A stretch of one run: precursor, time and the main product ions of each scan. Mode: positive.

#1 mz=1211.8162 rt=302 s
259.168 100
260.172 21
1008.593 12
1064.657 12
1007.591 11
1063.651 10
1120.717 9
745.344 4
952.524 4
898.605 3
1137.751 3
841.532 3
1046.621 3
1119.708 3
899.578 3
673.327 3
842.541 3
784.312 3
745.272 3
746.339 2
467.147 2
749.410 2

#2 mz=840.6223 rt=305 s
782.569 100
184.071 70
783.566 11
537.481 4
783.638 4
143.002 3
220.031 3
496.342 2
783.171 2
125.003 2
409.754 2
605.413 2
173.107 2
780.533 2
220.066 1
51.947 1
104.107 1
726.552 1
108.890 1
783.033 1
184.178 1
782.914 1

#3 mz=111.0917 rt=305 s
96.067 100
95.061 61
111.095 54
56.046 23
43.055 14
81.041 12
43.069 9
89.923 8
68.090 8

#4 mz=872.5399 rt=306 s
804.551 100
745.487 14
599.510 11
805.560 10
811.033 8
621.469 8
140.901 6
872.542 6
746.459 5
146.973 5
804.731 4
805.030 3
818.549 3
670.471 3
456.494 3
797.524 3
808.945 2
807.446 2
427.400 2
295.139 2
86.094 2
543.549 2

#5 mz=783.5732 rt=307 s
184.073 100
783.566 44
185.077 11
185.118 3
184.200 3
104.113 2
86.094 1
724.485 1
599.478 1
678.522 1
184.225 1

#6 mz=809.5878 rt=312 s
184.073 100
809.592 40
185.077 14
537.488 8
186.076 3
523.352 2
184.165 2
508.315 2
97.093 2
749.481 2
176.090 2
521.361 2
184.232 1
578.503 1
251.018 1
86.095 1
186.156 1
340.293 1

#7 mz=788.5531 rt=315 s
603.534 100
184.072 53
186.075 20
185.076 7
81.068 5
95.086 5
319.263 4
604.540 4
337.274 2
71.076 2
575.498 2
350.267 2
281.245 2
227.118 2
370.346 2
626.582 2
508.211 2
263.224 2
204.087 2
341.969 2
646.957 2
247.240 2

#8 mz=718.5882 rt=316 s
538.519 100
184.071 53
556.525 27
185.076 12
520.504 8
556.595 6
263.230 4
284.283 4
539.504 4
297.222 3
577.507 3
700.578 3
272.257 2
237.218 2
266.285 2
302.306 2
279.222 2
162.951 2
184.163 2
590.558 2
659.761 2
576.013 2

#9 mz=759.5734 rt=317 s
184.073 100
185.076 19
759.576 17
186.077 4
86.098 3
184.197 2
104.105 2
184.232 2
497.321 1
45.048 1
599.423 1
314.270 1

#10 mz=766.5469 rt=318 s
184.073 100
625.513 43
626.517 5
339.288 5
185.073 2
157.100 2
184.200 2
265.248 2
109.099 1
69.074 1
625.698 1

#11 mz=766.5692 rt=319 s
184.073 100
766.578 27
625.513 13
339.293 4
184.198 3
184.163 3
626.519 2
625.590 2
97.065 2
131.084 2
72.084 2
184.235 1
86.098 1

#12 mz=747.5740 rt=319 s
184.072 100
747.572 25
185.075 13
86.095 3
385.266 3
184.164 2
184.198 2
97.098 2
98.987 1
185.124 1
125.000 1
559.863 1
483.325 1

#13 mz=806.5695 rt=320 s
806.569 100
747.483 33
623.495 18
146.981 5
748.495 4
86.097 3
601.508 2
109.096 2
746.523 1
184.074 1
748.581 1
534.502 1
83.092 1
658.684 1
623.617 1
748.103 1
750.736 1
441.246 1
748.689 1
533.513 1
214.773 1
602.507 1

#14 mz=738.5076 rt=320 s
738.510 100
164.010 45
597.483 44
695.463 27
145.995 7
575.499 6
679.465 5
164.056 4
137.130 4
597.568 4
146.982 4
583.392 3
426.242 3
404.215 3
497.101 3
696.449 3
599.170 3
615.486 2
426.275 2
59.063 2
69.073 2
472.404 2

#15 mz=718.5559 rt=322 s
184.072 100
577.510 40
576.503 13
185.080 5
184.199 2
44.049 2
84.086 2
575.522 2
55.053 2
82.069 1
95.093 1
60.079 1
208.110 1
578.495 1
106.991 1
576.960 1
308.292 1
338.286 1

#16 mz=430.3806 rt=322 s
165.091 100
430.383 56
164.081 47
191.105 8
205.123 8
184.117 6
202.133 5
311.295 5
178.104 4
205.159 4
57.071 3
165.213 3
166.095 3
177.084 3
111.118 3
191.153 2
164.158 2
401.348 2
122.074 2
80.952 2
164.203 2
219.165 2

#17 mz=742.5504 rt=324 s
601.519 100
184.074 95
602.535 6
86.095 3
601.679 3
185.079 3
263.232 3
480.351 3
44.051 3
308.290 3
184.198 3
57.069 2
321.273 2
338.271 2
109.099 2
601.748 2
581.625 2
337.264 2
602.599 2
502.325 1
344.098 1
338.322 1

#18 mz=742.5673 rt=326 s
184.073 100
601.517 25
742.576 16
602.525 3
184.199 3
601.634 2
86.095 1
121.103 1
306.285 1

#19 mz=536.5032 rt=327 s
264.269 100
282.274 23
252.269 20
95.087 12
59.057 7
135.115 6
518.480 6
81.071 5
107.088 4
280.267 4
247.240 4
82.067 4
506.499 4
262.258 3
60.047 3
111.043 3
93.071 3
430.151 3
526.697 2
67.056 2
133.095 2
56.052 2

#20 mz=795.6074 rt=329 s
184.072 100
795.607 45
185.076 12
86.096 5
736.494 3
184.196 3
146.982 2
124.996 2
612.525 1

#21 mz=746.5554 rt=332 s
184.073 100
703.465 27
185.075 18
164.010 12
605.495 8
120.965 6
86.097 5
584.560 5
186.078 4
566.550 4
145.997 4
704.457 4
97.098 3
463.223 3
583.496 3
121.103 3
184.199 3
109.100 3
549.486 2
605.565 2
74.059 2
481.230 2

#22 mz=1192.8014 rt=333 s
259.168 100
1007.575 24
1063.650 22
1192.801 15
1119.707 10
260.170 6
1045.627 4
841.526 4
843.548 4
897.581 4
899.604 3
989.572 3
259.268 3
951.544 3
1064.676 3
259.314 2
895.455 2
1101.727 2
785.481 2
745.379 2
1120.700 1
1102.674 1

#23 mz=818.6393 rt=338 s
760.585 100
184.074 81
761.584 11
760.858 2
51.989 2
526.582 2
761.233 2
760.979 2
184.202 2
760.906 1
779.267 1
579.119 1
281.053 1
761.441 1
615.501 1
762.044 1
762.371 1
754.956 1
56.986 1
762.181 1

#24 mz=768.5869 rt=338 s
184.074 100
579.530 73
768.578 23
627.524 4
579.688 3
44.053 3
580.562 3
580.509 3
184.202 2
528.333 2
183.896 2
580.653 2
253.247 2
184.232 2
579.748 2
582.732 2
579.850 2
669.000 2
246.795 2
313.330 1
202.994 1
580.751 1

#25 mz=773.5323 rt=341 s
195.002 100
773.527 73
579.539 16
601.514 10
184.077 3
589.882 3
196.000 3
610.562 3
195.130 2
186.075 2
394.245 2
71.082 2
503.275 1
337.274 1
332.340 1
196.025 1
196.144 1
110.043 1
338.264 1
601.604 1
195.166 1
761.593 1

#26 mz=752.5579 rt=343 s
580.537 100
611.541 70
579.535 26
612.529 13
83.084 13
41.038 12
57.070 8
205.192 6
464.293 5
97.104 5
581.559 5
361.267 5
111.114 5
81.069 5
307.300 5
253.251 5
125.128 4
752.547 4
327.285 4
580.716 4
121.095 4
616.071 3

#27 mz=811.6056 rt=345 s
184.072 100
811.601 35
185.076 12
184.196 3
86.097 1
524.382 1
186.074 1

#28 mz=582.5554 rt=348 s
264.268 100
520.507 43
282.279 27
45.045 23
547.468 12
252.261 10
520.572 8
79.049 6
502.488 6
311.250 5
76.038 5
111.112 5
283.284 5
81.066 4
285.237 4
282.338 4
48.984 4
300.290 3
122.108 3
83.083 3
367.781 3
123.112 3

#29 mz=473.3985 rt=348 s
207.100 100
165.090 54
83.087 14
81.066 10
111.111 8
55.052 7
149.095 5
147.080 5
149.042 4
85.098 4
207.231 3
97.105 3
399.897 3
165.169 3
141.166 2
381.321 2
185.119 2
165.208 2
207.859 2
70.009 2
80.089 2
412.395 2

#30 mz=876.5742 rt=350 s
808.582 100
603.531 23
625.510 13
749.504 9
876.583 7
809.585 6
220.045 4
99.116 3
808.844 3
822.585 3
809.663 2
238.051 2
549.238 2
612.382 2
128.844 2
868.205 2
146.978 2
105.847 2
810.008 2
809.329 2
603.688 2
654.140 2

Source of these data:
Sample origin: Mus musculus
Run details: method: Q-TOF positive mode, MS/MS, CSH column
Data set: Metabolomics Workbench ST000321 - GNPS - Effects of LGG on current drinkers gut metabolism
